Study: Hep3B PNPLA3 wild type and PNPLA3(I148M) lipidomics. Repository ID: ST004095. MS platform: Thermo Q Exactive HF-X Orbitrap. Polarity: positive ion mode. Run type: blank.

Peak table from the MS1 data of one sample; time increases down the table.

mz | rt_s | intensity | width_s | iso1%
848.631 | 1221 | 1.2e5 | 16 | -
707.635 | 1221 | 1.2e5 | 10 | -
763.702 | 1221 | 1.2e5 | 8 | -
272.258 | 1221 | 1.2e5 | 7 | -
498.901 | 1221 | 1.0e5 | 10 | -
203.059 | 1221 | 1.0e5 | 7 | -
257.267 | 1221 | 8.0e4 | 4 | -
926.804 | 1222 | 1.6e5 | 5 | -
299.221 | 1222 | 1.4e5 | 26 | -
572.464 | 1222 | 1.1e5 | 14 | -
479.482 | 1222 | 1.0e5 | 8 | -
508.996 | 1222 | 9.2e4 | 7 | -
259.206 | 1223 | 1.2e5 | 13 | -
353.136 | 1223 | 8.8e4 | 5 | -
247.093 | 1224 | 1.6e5 | 126 | -
269.074 | 1224 | 1.4e5 | 23 | -
266.147 | 1224 | 1.3e5 | 12 | -
759.715 | 1224 | 1.2e5 | 8 | -
616.463 | 1224 | 1.2e5 | 25 | -
552.244 | 1226 | 1.5e5 | 129 | -
212.136 | 1226 | 1.3e5 | 10 | -
228.159 | 1226 | 9.9e4 | 5 | -
266.173 | 1226 | 1.4e5 | 19 | -
401.324 | 1226 | 1.3e5 | 10 | -
311.294 | 1226 | 1.1e5 | 14 | -
239.200 | 1226 | 1.1e5 | 10 | -
660.516 | 1226 | 1.0e5 | 25 | -
680.577 | 1226 | 7.9e4 | 4 | -
213.148 | 1227 | 1.3e5 | 5 | -
251.149 | 1227 | 1.3e5 | 10 | -
260.186 | 1227 | 1.2e5 | 8 | -
616.490 | 1227 | 1.2e5 | 18 | -
235.169 | 1227 | 1.2e5 | 25 | -
216.923 | 1227 | 1.1e5 | 12 | -
399.347 | 1227 | 1.1e5 | 16 | -
224.185 | 1227 | 1.1e5 | 10 | -
674.504 | 1227 | 1.0e5 | 8 | -
243.207 | 1227 | 9.4e4 | 4 | -
533.541 | 1227 | 8.8e4 | 12 | -
549.482 | 1228 | 1.7e5 | 48 | -
258.206 | 1228 | 1.2e5 | 9 | -
327.252 | 1228 | 1.2e5 | 19 | -
421.201 | 1228 | 1.1e5 | 20 | -
275.117 | 1228 | 1.1e5 | 5 | -
542.426 | 1228 | 9.9e4 | 8 | -
608.388 | 1228 | 9.8e4 | 4 | -
759.523 | 1229 | 1.5e5 | 18 | -
987.888 | 1229 | 1.3e5 | 18 | -
211.169 | 1229 | 1.2e5 | 56 | -
505.044 | 1229 | 1.1e5 | 17 | -
485.289 | 1229 | 9.1e4 | 7 | -
293.174 | 1229 | 8.3e4 | 9 | -
304.175 | 1229 | 8.3e4 | 4 | -
241.180 | 1230 | 1.3e5 | 16 | -
255.195 | 1230 | 1.2e5 | 21 | -
289.180 | 1230 | 1.0e5 | 15 | -
423.419 | 1230 | 1.0e5 | 6 | -
701.711 | 1230 | 9.4e4 | 4 | -
274.188 | 1230 | 9.0e4 | 8 | -
693.687 | 1231 | 1.8e5 | 146 | -
216.196 | 1231 | 1.7e5 | 57 | -
1043.948 | 1231 | 1.3e5 | 35 | -
508.996 | 1231 | 1.2e5 | 12 | -
535.503 | 1231 | 1.1e5 | 12 | -
805.608 | 1231 | 1.0e5 | 17 | -
463.354 | 1232 | 1.4e5 | 17 | -
428.385 | 1232 | 1.4e5 | 27 | -
736.541 | 1232 | 1.1e5 | 13 | -
407.333 | 1232 | 1.1e5 | 11 | -
983.814 | 1232 | 1.1e5 | 15 | -
327.201 | 1232 | 9.5e4 | 5 | -
748.681 | 1233 | 1.4e5 | 5 | -
432.238 | 1233 | 1.3e5 | 43 | -
642.601 | 1233 | 1.3e5 | 16 | -
244.086 | 1233 | 1.1e5 | 7 | -
704.690 | 1233 | 9.6e4 | 8 | -
999.877 | 1233 | 8.5e4 | 5 | -
281.173 | 1234 | 9.9e4 | 13 | -
293.210 | 1234 | 1.4e5 | 27 | -
572.464 | 1234 | 1.3e5 | 13 | -
633.635 | 1234 | 1.3e5 | 9 | -
207.159 | 1234 | 1.2e5 | 28 | -
759.715 | 1234 | 1.1e5 | 13 | -
1007.943 | 1234 | 1.0e5 | 16 | -
966.918 | 1234 | 1.0e5 | 8 | -
352.321 | 1234 | 9.6e4 | 8 | -
816.716 | 1235 | 1.8e5 | 18 | -
312.988 | 1235 | 1.4e5 | 9 | -
1285.164 | 1235 | 1.2e5 | 7 | -
252.181 | 1235 | 1.1e5 | 6 | -
815.778 | 1235 | 1.0e5 | 12 | -
717.669 | 1235 | 1.0e5 | 5 | -
537.430 | 1235 | 9.7e4 | 9 | -
710.692 | 1236 | 1.7e5 | 20 | -
469.393 | 1236 | 1.7e5 | 27 | -
372.321 | 1236 | 1.4e5 | 63 | -
225.185 | 1236 | 1.3e5 | 39 | -
308.243 | 1236 | 1.3e5 | 34 | -
235.101 | 1236 | 1.3e5 | 12 | -
353.230 | 1237 | 1.4e5 | 27 | -
